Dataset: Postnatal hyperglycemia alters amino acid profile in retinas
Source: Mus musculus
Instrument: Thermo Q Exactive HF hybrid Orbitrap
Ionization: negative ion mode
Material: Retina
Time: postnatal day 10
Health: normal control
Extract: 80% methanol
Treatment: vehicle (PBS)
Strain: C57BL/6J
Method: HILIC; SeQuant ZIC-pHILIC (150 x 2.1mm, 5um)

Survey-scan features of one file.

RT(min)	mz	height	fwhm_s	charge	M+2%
6.58	425.120	7.9e4	13	1	-
6.58	242.992	1.2e4	17	-	-
6.60	271.039	6.1e4	19	-	-
6.60	371.008	4.3e4	15	-	-
6.60	118.917	3.9e4	9	-	-
6.60	298.105	2.6e4	20	-	-
6.60	156.065	2.2e4	19	-	-
6.60	348.068	1.2e4	15	-	-
6.62	327.044	1.0e5	19	-	-
6.62	440.097	7.3e4	13	1	-
6.62	116.927	5.9e4	22	-	-
6.62	454.150	1.7e4	19	-	-
6.62	360.998	1.6e4	17	-	-
6.62	349.026	1.6e4	17	-	-
6.62	142.050	1.3e4	63	-	-
6.62	199.999	1.3e4	16	-	-
6.65	381.006	3.2e4	19	-	-
6.65	184.062	2.5e4	10	-	-
6.65	103.020	2.3e4	19	-	-
6.65	185.082	2.2e4	11	-	-
6.65	509.113	2.0e4	15	-	-
6.65	143.035	1.3e4	9	-	-
6.65	531.095	1.1e4	15	-	-
6.68	281.035	8.6e4	17	1	-
6.68	173.094	3.9e4	6	-	-
6.68	413.167	2.3e4	22	-	-
6.68	481.194	1.8e4	20	-	-
6.68	301.140	1.3e4	20	-	-
6.70	110.023	3.2e4	23	-	-
6.72	324.986	2.2e4	25	-	-
6.72	310.028	1.9e4	19	-	-
6.72	243.130	1.6e4	17	-	-
6.72	394.092	1.4e4	10	-	-
6.72	435.089	1.4e4	21	-	-
6.72	309.033	1.2e4	22	-	-
6.75	110.998	3.1e4	8	-	-
6.75	103.020	2.4e4	14	-	-
6.75	322.988	2.3e4	22	-	-
6.75	112.016	2.3e4	17	-	-
6.75	430.122	2.0e4	14	-	-
6.75	433.073	1.9e4	20	-	-
6.75	452.105	1.8e4	14	-	-
6.75	417.165	1.8e4	15	-	-
6.75	244.059	1.4e4	17	-	-
6.75	242.994	1.4e4	14	-	-
6.77	425.013	1.5e4	20	-	-
6.77	91.005	1.4e4	29	-	-
6.79	404.130	7.4e4	13	1	-
6.79	204.063	4.1e4	13	-	-
6.79	164.108	3.8e4	20	-	-
6.79	328.045	3.4e4	18	-	-
6.79	164.032	2.5e4	19	-	-
6.79	111.040	2.5e4	7	-	-
6.79	156.074	2.2e4	17	-	-
6.79	423.064	1.6e4	14	-	-
6.79	288.046	1.3e4	12	-	-
6.81	157.051	4.1e4	8	-	-
6.81	248.053	2.1e4	16	-	-
6.81	214.090	1.3e4	18	-	-
6.84	173.094	1.0e5	14	-	-
6.84	401.082	2.3e4	12	-	-
6.84	351.132	2.3e4	17	-	-
6.84	161.046	1.8e4	13	-	-
6.84	361.159	1.7e4	14	-	-
6.84	106.060	1.7e4	13	-	-
6.86	338.036	1.0e5	18	-	-
6.86	147.044	5.9e4	17	-	-
6.86	120.044	3.7e4	16	-	-
6.86	308.073	1.9e4	14	-	-
6.86	384.066	1.5e4	15	-	-
6.86	258.081	1.5e4	12	-	-
6.86	509.153	1.3e4	9	-	-
6.88	322.092	9.9e4	15	1	-
6.88	300.110	5.4e4	11	1	-
6.88	332.119	4.1e4	13	-	-
6.88	94.996	2.9e4	13	-	-
6.88	480.112	2.4e4	10	-	-
6.88	410.156	2.2e4	12	-	-
6.88	174.056	1.3e4	13	-	-
6.88	165.068	1.2e4	16	-	-
6.88	341.079	1.2e4	8	-	-
6.90	344.074	3.0e4	17	-	-
6.90	135.002	2.9e4	13	-	-
6.90	310.137	2.7e4	13	-	-
6.90	260.059	2.1e4	21	-	-
6.90	172.986	1.6e4	20	-	-
6.90	381.116	1.5e4	13	-	-
6.90	180.033	1.3e4	30	-	-
6.90	354.101	1.3e4	17	-	-
6.90	502.094	1.3e4	11	-	-
6.92	148.050	9.1e4	23	-	-
6.92	157.051	8.6e4	5	-	-
6.92	175.061	6.4e4	14	-	-
6.92	116.024	3.1e4	5	-	-
6.92	135.066	3.0e4	6	-	-
6.92	350.109	2.3e4	24	-	-
6.92	184.062	2.1e4	19	-	-
6.92	196.062	1.8e4	26	-	-
6.92	318.082	1.4e4	9	-	-
6.92	353.544	1.2e4	19	-	-
6.92	72.992	1.2e4	22	-	-
6.92	218.067	1.2e4	13	-	-
6.92	120.019	1.1e4	10	-	-
6.94	116.034	2.9e4	18	-	-
6.94	223.963	1.7e4	20	-	-
6.94	333.093	1.5e4	13	-	-
6.94	628.530	1.2e4	9	-	-
6.94	490.139	1.2e4	11	-	-
6.96	360.071	8.1e4	17	1	-
6.96	348.063	3.8e4	19	-	-
6.96	136.027	3.8e4	18	-	-
6.96	158.015	2.6e4	19	-	-
6.96	222.878	2.6e4	22	-	-
6.96	162.022	2.3e4	10	-	-
6.96	86.024	2.3e4	102	-	-
6.96	334.026	1.6e4	11	-	-
6.96	238.127	1.6e4	22	-	-
6.98	315.033	1.0e5	14	1	-
6.98	219.013	7.1e4	18	-	-
6.98	337.015	6.4e4	13	-	-
6.98	115.020	3.7e4	15	-	-
6.98	346.119	2.8e4	13	-	-
6.98	276.931	2.7e4	30	-	-
6.98	99.007	2.4e4	48	-	-
6.98	134.022	1.5e4	19	-	-
6.98	92.031	1.4e4	24	-	-
6.98	254.990	1.3e4	17	-	-
6.98	157.132	1.2e4	22	-	-
7.00	270.975	7.8e4	14	-	-
7.00	336.898	3.0e4	29	-	-
7.00	232.929	1.4e4	17	-	-
7.00	330.978	1.4e4	13	-	-
7.00	226.269	1.2e4	17	-	-
7.00	461.770	1.2e4	10	-	-
7.02	71.013	6.6e4	18	-	-
7.02	287.989	6.2e4	14	-	-
7.02	236.997	6.2e4	17	-	-
7.02	289.985	3.7e4	15	-	-
7.02	366.963	2.7e4	13	-	-
7.02	269.979	2.6e4	12	-	-
7.02	124.000	2.4e4	20	-	-
7.02	211.008	2.1e4	15	-	-
7.02	290.982	2.0e4	10	-	-
7.02	89.254	1.9e4	17	-	-
7.02	377.008	1.9e4	10	-	-
7.02	88.792	1.9e4	10	-	-
7.02	240.995	1.7e4	19	-	-
7.02	324.074	1.7e4	22	-	-
7.02	247.044	1.5e4	10	-	-
7.02	905.081	1.5e4	22	-	-
7.02	353.549	1.4e4	20	-	-
7.02	212.979	1.3e4	24	-	-
7.05	221.012	6.8e4	9	-	-
7.05	302.969	3.7e4	14	-	-
7.05	192.997	3.6e4	15	-	-
7.05	308.996	3.4e4	14	-	-
7.05	258.920	2.7e4	34	-	-
7.05	174.961	1.8e4	14	-	-
7.05	222.880	1.7e4	19	-	-
7.05	346.056	1.6e4	20	-	-
7.05	461.775	1.6e4	18	-	-
7.05	628.526	1.5e4	20	-	-
7.05	125.046	1.5e4	18	-	-
7.05	230.980	1.4e4	13	-	-
7.05	88.387	1.4e4	22	-	-
7.05	164.082	1.4e4	17	-	-
7.05	279.349	1.3e4	14	-	-
7.05	238.108	1.3e4	36	-	-
7.05	164.057	1.2e4	5	-	-
7.07	174.954	5.3e4	17	-	-
7.07	262.977	3.9e4	19	-	-
7.07	94.962	3.8e4	23	-	-
7.07	189.056	3.8e4	9	-	-
7.07	208.934	2.0e4	24	-	-
7.07	279.346	1.5e4	22	-	-
7.07	352.960	1.3e4	17	-	-
7.07	165.018	1.2e4	12	-	-
7.07	201.057	1.2e4	14	-	-
7.09	131.035	8.4e4	13	-	-
7.09	223.039	6.1e4	15	-	-
7.09	170.996	5.1e4	43	-	-
7.09	294.903	2.8e4	16	-	-
7.09	165.077	2.2e4	8	-	-
7.09	298.913	2.1e4	26	-	-
7.09	119.024	1.6e4	9	-	-
7.09	262.989	1.4e4	10	-	-
7.09	94.992	1.3e4	90	-	-
7.09	285.134	1.2e4	224	-	-
7.11	166.956	7.8e4	22	-	-
7.11	118.917	3.6e4	10	-	-
7.11	93.018	3.3e4	20	-	-
7.11	88.792	1.7e4	6	-	-
7.11	155.946	1.5e4	19	-	-
7.11	368.941	1.2e4	10	-	-
7.13	232.924	8.9e4	17	-	-
7.13	173.956	8.9e4	18	-	-
7.13	146.045	8.8e4	15	-	-
7.13	226.083	8.2e4	15	-	-
7.13	161.044	6.4e4	13	-	-
7.13	194.905	3.1e4	9	-	-
7.13	132.867	2.3e4	13	-	-
7.13	310.902	2.0e4	22	-	-
7.13	267.109	1.6e4	13	-	-
7.13	145.982	1.6e4	23	-	-
7.13	358.880	1.5e4	24	-	-
7.13	178.962	1.4e4	12	-	-
7.13	233.923	1.4e4	16	-	-
7.13	205.034	1.3e4	13	-	-
7.15	234.932	2.5e4	17	-	-
7.15	272.018	2.5e4	13	-	-
7.15	144.029	2.2e4	14	-	-
7.15	260.096	2.1e4	13	-	-
7.15	222.914	1.6e4	16	-	-
7.15	300.904	1.5e4	11	-	-
7.15	272.921	1.2e4	10	-	-
7.18	228.931	1.0e5	16	-	-
7.18	194.939	7.4e4	25	-	-
7.18	134.972	5.2e4	20	-	-
7.18	94.996	3.3e4	9	-	-
7.18	220.008	3.2e4	23	-	-
7.18	334.896	1.8e4	13	-	-
7.18	312.011	1.4e4	16	-	-
7.20	152.001	5.7e4	18	-	-
7.20	94.963	3.6e4	14	-	-
7.20	156.954	2.9e4	16	-	-
7.20	304.052	1.5e4	10	-	-
7.20	200.944	1.3e4	15	-	-
7.20	69.008	1.2e4	21	-	-
7.20	134.864	1.2e4	14	-	-
7.20	268.924	1.1e4	13	-	-
7.22	88.039	2.4e4	10	-	-
7.22	204.912	1.9e4	19	-	-
7.22	170.079	1.4e4	11	-	-
7.22	320.895	1.2e4	21	-	-
7.24	222.081	1.3e4	8	-	-
7.24	174.077	1.2e4	11	-	-
7.26	157.051	4.7e4	8	-	-
7.26	215.064	3.8e4	10	-	-
7.26	149.046	3.3e4	14	-	-
7.26	93.018	3.1e4	8	-	-
7.26	202.072	2.8e4	10	-	-
7.26	134.071	2.5e4	12	-	-
7.26	84.019	1.6e4	12	-	-
7.26	161.046	1.5e4	13	-	-
7.26	205.832	1.5e4	28	-	-
7.26	188.057	1.3e4	10	-	-
7.26	117.019	1.2e4	8	-	-
7.26	98.035	1.2e4	17	-	-
7.29	203.833	2.0e4	28	-	-
7.29	145.969	1.8e4	18	-	-
7.29	273.916	1.6e4	10	-	-
7.29	130.059	1.6e4	10	-	-
7.29	247.937	1.4e4	12	-	-
7.29	167.951	1.1e4	15	-	-
7.29	140.977	1.1e4	19	-	-
7.31	313.930	7.7e4	19	1	12
7.31	207.944	5.8e4	13	-	-
7.31	236.952	4.1e4	24	1	-
7.31	159.886	1.9e4	10	-	-
7.31	292.922	1.8e4	11	-	-
7.31	257.935	1.6e4	14	-	-
7.34	252.930	3.6e4	11	-	-
7.34	185.962	3.4e4	14	-	-
7.34	237.950	3.3e4	25	-	-
7.34	146.996	3.2e4	18	-	-
7.34	254.015	2.2e4	29	-	-
7.34	337.907	1.3e4	7	-	-
7.36	101.980	9.1e4	15	-	-
7.36	116.034	5.3e4	15	-	-
7.36	146.998	3.2e4	11	-	-
7.36	130.113	2.2e4	7	-	-
7.36	251.031	1.8e4	14	-	-
7.38	316.920	4.8e4	9	-	-
7.38	186.957	4.7e4	11	-	-
7.38	273.076	3.7e4	12	-	-
7.38	339.927	3.2e4	11	1	-
7.38	225.926	2.8e4	9	-	-
7.38	147.962	2.4e4	17	-	-
7.38	401.898	2.4e4	7	-	-
7.38	357.937	1.6e4	12	-	-
7.38	271.936	1.5e4	10	-	-
7.40	193.071	9.0e4	18	1	-
7.40	280.078	5.9e4	11	-	-
7.40	209.948	5.2e4	10	1	15
7.40	236.004	4.1e4	28	-	-
7.40	91.039	3.8e4	14	-	-
7.40	124.983	3.4e4	12	-	-
7.40	241.898	1.3e4	12	-	-
7.43	150.920	5.9e4	15	-	-
7.43	136.100	4.1e4	17	-	-
7.43	152.918	3.1e4	13	-	-
7.43	350.081	2.2e4	10	-	-
7.43	91.005	1.6e4	11	-	-
7.43	357.089	1.4e4	18	-	-
7.43	411.126	1.3e4	14	-	-
7.43	256.067	1.2e4	15	-	-
7.45	93.018	3.8e4	18	-	-
7.45	328.099	2.7e4	8	-	-
7.48	374.033	2.4e4	14	-	-
7.48	196.072	2.2e4	15	-	-
7.48	157.051	1.8e4	7	-	-
7.48	533.184	1.7e4	11	-	-
7.48	437.028	1.7e4	13	-	-
7.48	190.009	1.1e4	7	-	-
7.50	352.051	8.6e4	16	1	-
7.50	239.987	2.6e4	13	-	-
7.50	483.140	1.2e4	11	-	-
7.52	191.030	3.1e4	13	-	-
7.52	176.055	1.7e4	19	-	-
7.55	118.917	2.7e4	12	-	-
7.55	231.098	1.9e4	26	-	-
7.55	598.150	1.9e4	13	-	-
7.57	145.051	1.0e5	10	-	-
7.57	131.035	7.0e4	10	-	-
7.57	213.012	6.7e4	14	-	-
7.57	150.016	5.4e4	17	-	-
7.57	148.050	5.1e4	8	-	-
7.57	133.051	5.0e4	13	-	-
7.57	128.060	3.4e4	9	-	-
7.57	157.051	3.1e4	6	-	-
7.57	171.067	3.0e4	11	-	-
7.57	159.066	2.8e4	11	-	-
7.57	134.035	2.6e4	17	-	-
7.57	107.024	2.3e4	10	-	-
7.57	146.071	1.8e4	7	-	-
7.57	106.059	1.5e4	10	-	-
7.57	135.058	1.3e4	14	-	-
7.57	133.045	1.3e4	14	-	-
7.57	161.082	1.2e4	12	-	-
7.57	174.077	1.1e4	11	-	-
7.59	266.993	4.6e4	10	-	-
7.59	129.031	1.2e4	10	-	-
7.59	331.066	1.2e4	11	-	-
7.61	202.107	8.0e4	18	-	-
7.61	160.097	4.7e4	16	-	-
7.61	204.087	4.3e4	16	-	-
7.61	386.120	3.6e4	18	1	-
7.61	348.091	2.9e4	23	-	-
7.61	418.097	2.8e4	12	1	-
7.61	420.144	2.0e4	14	-	-
7.61	135.001	1.3e4	10	-	-
7.61	209.568	1.2e4	17	-	-
7.61	212.017	1.1e4	17	-	-
7.64	470.189	7.8e4	12	1	-
7.64	158.117	4.6e4	18	1	-
7.64	128.061	3.3e4	7	-	-
7.64	128.008	3.1e4	11	-	-
7.64	94.996	2.7e4	4	-	-
7.64	478.161	1.8e4	18	-	-
7.64	136.027	1.8e4	19	-	-
7.64	220.118	1.6e4	16	-	-
7.66	302.000	9.7e4	12	-	-
7.66	557.136	8.7e4	15	1	-
7.66	268.070	8.5e4	16	1	10
7.66	149.044	3.8e4	12	-	-
7.66	492.171	3.6e4	15	1	-
7.66	738.270	1.5e4	11	-	-
7.66	760.252	1.4e4	9	-	-
7.68	139.050	9.4e4	15	1	-
7.68	92.024	6.5e4	32	-	-
7.68	137.023	4.6e4	16	-	-
7.68	267.151	4.4e4	9	1	-
7.68	266.996	3.9e4	9	1	-
7.68	91.039	2.8e4	11	-	-
7.68	89.008	1.8e4	19	-	-
7.68	91.005	1.3e4	17	-	-
7.68	601.100	1.2e4	15	-	-
7.68	224.022	1.1e4	7	-	-
7.71	579.118	2.8e4	13	1	-
7.73	253.049	4.2e4	13	-	-
7.73	334.026	2.5e4	13	-	-
7.73	290.058	1.9e4	19	-	-
7.75	329.047	9.9e4	17	1	-
7.75	395.019	2.6e4	19	-	-
7.75	157.012	1.6e4	22	-	-
7.75	159.066	1.5e4	7	-	-
7.75	303.050	1.5e4	13	-	-
7.75	455.153	1.2e4	9	-	-
7.77	384.152	3.0e4	12	1	-
7.77	280.086	2.7e4	15	-	-
7.77	441.038	1.2e4	13	-	-
7.79	406.134	2.3e4	10	-	-
7.79	388.136	2.1e4	15	-	-
7.82	149.046	3.0e4	5	-	-
7.82	394.985	2.1e4	11	-	-
7.82	91.038	2.1e4	10	-	-
7.82	226.800	1.5e4	22	-	-
7.82	209.053	1.3e4	10	-	-
7.82	140.985	1.3e4	14	-	-
7.82	468.134	1.2e4	9	-	-
7.84	93.018	3.9e4	63	-	-
7.84	94.996	3.8e4	40	-	-
7.84	136.100	3.4e4	14	-	-
7.84	304.052	2.7e4	11	-	-
7.84	311.069	2.2e4	10	-	-
7.84	130.113	1.6e4	15	-	-
7.84	182.012	1.5e4	11	-	-
7.84	199.006	1.2e4	35	-	-
7.86	169.097	7.6e4	42	1	-
7.86	145.051	5.5e4	23	-	-
